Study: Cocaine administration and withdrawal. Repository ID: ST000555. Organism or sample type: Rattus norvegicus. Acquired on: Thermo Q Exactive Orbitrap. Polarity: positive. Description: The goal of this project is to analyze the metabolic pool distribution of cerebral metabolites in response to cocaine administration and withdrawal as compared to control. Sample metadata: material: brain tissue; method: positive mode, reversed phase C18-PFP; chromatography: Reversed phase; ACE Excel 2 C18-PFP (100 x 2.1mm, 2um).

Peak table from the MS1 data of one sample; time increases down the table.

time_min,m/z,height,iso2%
2.60,698.5,4.8e4,-
2.60,627.0,4.5e4,-
2.60,413.2,4.3e4,-
2.60,634.9,3.9e4,-
2.60,384.3,3.7e4,-
2.60,605.1,3.5e4,-
2.60,642.3,3.5e4,-
2.60,849.6,3.4e4,-
2.61,545.6,1.6e5,-
2.61,817.4,1.3e5,-
2.61,667.6,9.5e4,-
2.61,767.9,7.0e4,-
2.61,393.2,4.1e4,-
2.61,618.8,3.5e4,-
2.61,734.8,3.3e4,-
2.61,707.4,7.1e4,-
2.61,341.4,3.9e4,-
2.61,777.8,3.3e4,-
2.61,701.5,3.3e4,-
2.61,315.2,3.3e4,-
2.62,531.8,1.5e5,-
2.62,217.1,1.2e5,-
2.62,720.8,6.7e4,-
2.62,708.1,6.2e4,-
2.62,319.4,4.1e4,-
2.62,318.2,3.8e4,-
2.62,291.2,3.6e4,-
2.62,777.0,3.6e4,-
2.62,531.5,1.2e5,-
2.62,711.0,1.2e5,-
2.62,399.0,1.2e5,-
2.62,481.6,7.0e4,-
2.62,447.2,4.8e4,-
2.62,802.2,4.8e4,-
2.62,607.8,4.6e4,-
2.62,152.2,4.1e4,-
2.63,947.5,1.4e5,-
2.63,802.9,1.2e5,-
2.63,432.4,1.1e5,-
2.63,648.0,1.0e5,-
2.63,566.5,1.0e5,-
2.63,195.2,9.0e4,-
2.63,433.0,6.1e4,-
2.63,501.0,5.1e4,-
2.63,740.1,4.3e4,-
2.63,485.9,3.8e4,-
2.63,305.3,3.5e4,-
2.64,755.6,1.1e5,-
2.64,333.1,7.0e4,-
2.64,816.7,6.3e4,-
2.64,424.2,5.3e4,-
2.64,158.2,4.8e4,-
2.64,435.5,4.0e4,-
2.65,831.0,3.6e4,-
2.65,414.0,1.1e5,-
2.65,453.8,1.0e5,-
2.65,719.6,3.4e4,-
2.66,712.1,8.1e4,-
2.66,403.9,6.1e4,-
2.66,514.9,5.6e4,-
2.66,582.2,4.9e4,-
2.66,311.2,4.1e4,-
2.66,723.2,3.5e4,-
2.66,501.9,3.4e4,-
2.66,312.3,3.4e4,-
2.67,720.2,1.4e5,-
2.67,717.2,9.3e4,-
2.67,600.4,7.8e4,-
2.67,900.7,6.4e4,-
2.67,899.7,6.0e4,-
2.67,520.3,5.6e4,-
2.67,534.2,5.3e4,-
2.67,710.1,4.0e4,-
2.67,327.3,3.7e4,-
2.67,295.2,1.1e5,-
2.67,691.4,9.0e4,-
2.67,671.2,7.5e4,-
2.67,467.3,6.8e4,-
2.67,581.8,6.4e4,-
2.67,519.0,5.6e4,-
2.67,966.0,5.1e4,-
2.67,557.6,4.8e4,-
2.67,279.2,3.9e4,-
2.68,834.7,1.4e5,-
2.68,195.9,9.9e4,-
2.68,623.0,8.5e4,25
2.68,715.6,4.9e4,-
2.68,872.2,3.8e4,-
2.68,523.8,1.3e5,-
2.68,853.7,1.1e5,-
2.68,526.4,9.6e4,-
2.68,209.1,8.0e4,-
2.68,765.3,6.0e4,-
2.68,681.5,5.2e4,-
2.68,351.4,4.6e4,-
2.68,587.0,4.3e4,-
2.68,529.7,4.2e4,-
2.69,375.2,1.1e5,-
2.69,502.4,8.8e4,-
2.69,766.1,5.8e4,-
2.69,530.7,4.8e4,-
2.69,903.4,4.6e4,-
2.70,757.0,9.1e4,-
2.70,650.9,7.9e4,-
2.70,836.5,4.6e4,-
2.70,718.8,4.5e4,-
2.70,709.3,3.6e4,-
2.70,161.2,3.3e4,-
2.70,488.6,1.2e5,14
2.70,95.7,8.6e4,-
2.70,627.4,7.4e4,-
2.70,563.4,5.0e4,-
2.70,404.2,3.5e4,-
2.71,752.0,1.3e5,-
2.71,267.3,7.7e4,-
2.71,451.2,6.2e4,-
2.71,651.6,6.2e4,-
2.71,565.5,5.7e4,-
2.71,669.7,3.9e4,-
2.71,761.2,3.5e4,-
2.71,688.3,3.4e4,-
2.72,698.8,1.4e5,-
2.72,262.1,6.0e4,-
2.72,289.3,3.4e4,-
2.72,636.2,3.4e4,-
2.72,539.6,8.0e4,-
2.73,243.1,1.2e5,-
2.73,856.4,6.1e4,-
2.73,723.4,4.3e4,-
2.73,587.9,4.1e4,-
2.73,981.7,3.8e4,-
2.73,770.3,3.7e4,-
2.73,366.7,3.5e4,-
2.73,578.0,3.5e4,-
2.73,644.2,3.5e4,-
2.73,764.7,3.3e4,-
2.74,674.2,8.0e4,-
2.74,597.9,6.5e4,-
2.74,898.7,5.7e4,-
2.74,801.6,5.5e4,-
2.74,617.4,5.4e4,-
2.74,231.2,4.8e4,-
2.74,868.3,4.3e4,-
2.74,622.5,3.7e4,-
2.74,929.7,3.5e4,-
2.74,526.3,1.3e5,-
2.74,347.9,1.0e5,-
2.74,367.9,9.6e4,-
2.74,721.9,7.8e4,-
2.74,851.5,7.6e4,-
2.74,945.7,7.6e4,-
2.74,823.6,6.8e4,-
2.74,156.2,6.6e4,-
2.74,705.3,6.4e4,-
2.74,935.6,5.7e4,-
2.74,806.2,5.6e4,-
2.74,230.2,5.4e4,-
2.74,552.3,5.3e4,-
2.74,712.5,5.1e4,-
2.74,592.2,4.5e4,-
2.74,763.3,4.4e4,-
2.74,369.1,4.3e4,-
2.74,547.4,4.1e4,-
2.74,345.3,3.9e4,-
2.74,392.4,3.7e4,-
2.74,771.0,3.6e4,-
2.74,941.4,3.5e4,-
2.74,879.6,3.4e4,-
2.75,367.0,6.8e4,-
2.75,350.0,6.7e4,-
2.75,345.9,5.0e4,-
2.75,331.0,4.9e4,-
2.75,862.8,4.6e4,-
2.75,384.0,4.5e4,-
2.75,466.0,4.5e4,-
2.75,352.1,4.3e4,-
2.75,288.3,4.1e4,-
2.75,369.9,3.9e4,-
2.75,423.5,3.7e4,-
2.75,244.2,3.7e4,-
2.75,849.4,3.5e4,-
2.75,661.8,3.5e4,-
2.76,466.5,1.1e5,-
2.76,350.9,9.8e4,-
2.76,994.4,9.1e4,-
2.76,837.0,8.7e4,-
2.76,864.1,5.1e4,-
2.76,260.0,5.0e4,-
2.76,965.9,4.5e4,-
2.76,822.8,4.3e4,-
2.76,907.9,4.1e4,-
2.76,718.4,3.8e4,-
2.76,574.5,3.8e4,-
2.76,577.1,9.5e4,-
2.76,859.7,8.3e4,-
2.76,939.4,7.3e4,-
2.76,658.3,6.9e4,-
2.76,865.9,6.3e4,-
2.76,666.0,5.0e4,-
2.76,783.0,3.9e4,-
